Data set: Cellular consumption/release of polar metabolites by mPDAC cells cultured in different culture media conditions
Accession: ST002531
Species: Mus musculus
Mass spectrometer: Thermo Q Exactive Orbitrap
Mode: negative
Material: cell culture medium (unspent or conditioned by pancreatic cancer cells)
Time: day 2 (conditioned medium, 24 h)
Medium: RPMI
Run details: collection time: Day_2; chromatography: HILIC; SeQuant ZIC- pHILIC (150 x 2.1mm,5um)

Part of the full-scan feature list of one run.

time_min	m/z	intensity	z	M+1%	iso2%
7.68	270.891	2.3e4	-	-	-
7.68	167.001	2.0e4	-	-	-
7.68	99.418	1.9e4	-	-	-
7.70	121.089	2.2e5	-	-	-
7.70	117.070	2.0e5	-	-	-
7.70	210.933	1.5e5	-	-	-
7.70	215.999	7.7e4	-	-	-
7.70	159.510	7.0e4	-	-	-
7.70	156.065	6.6e4	-	-	-
7.70	166.995	4.7e4	-	-	-
7.70	334.997	4.6e4	-	-	-
7.70	320.898	4.1e4	-	-	-
7.70	200.056	4.0e4	-	-	-
7.70	638.044	3.8e4	-	-	-
7.70	358.883	3.8e4	-	-	-
7.70	523.381	3.4e4	-	-	-
7.70	159.568	3.0e4	-	-	-
7.70	262.030	2.9e4	-	-	-
7.70	104.004	2.3e4	-	-	-
7.70	85.187	2.1e4	-	-	-
7.72	236.955	8.6e4	-	-	-
7.72	105.001	8.0e4	-	-	-
7.72	166.959	5.8e4	-	-	-
7.72	662.392	3.7e4	-	-	-
7.72	208.061	3.6e4	-	-	-
7.72	311.904	3.5e4	-	-	-
7.72	312.901	2.8e4	-	-	-
7.72	586.758	2.8e4	-	-	-
7.72	294.400	2.6e4	-	-	-
7.72	164.985	2.6e4	-	-	-
7.72	173.091	2.4e4	-	-	-
7.72	119.946	2.4e4	-	-	-
7.72	332.862	2.4e4	-	-	-
7.72	320.557	1.9e4	-	-	-
7.72	79.106	1.9e4	-	-	-
7.74	276.934	7.9e4	-	-	-
7.74	94.978	7.1e4	-	-	-
7.74	334.992	3.7e4	-	-	-
7.74	753.663	3.1e4	-	-	-
7.74	314.933	2.5e4	-	-	-
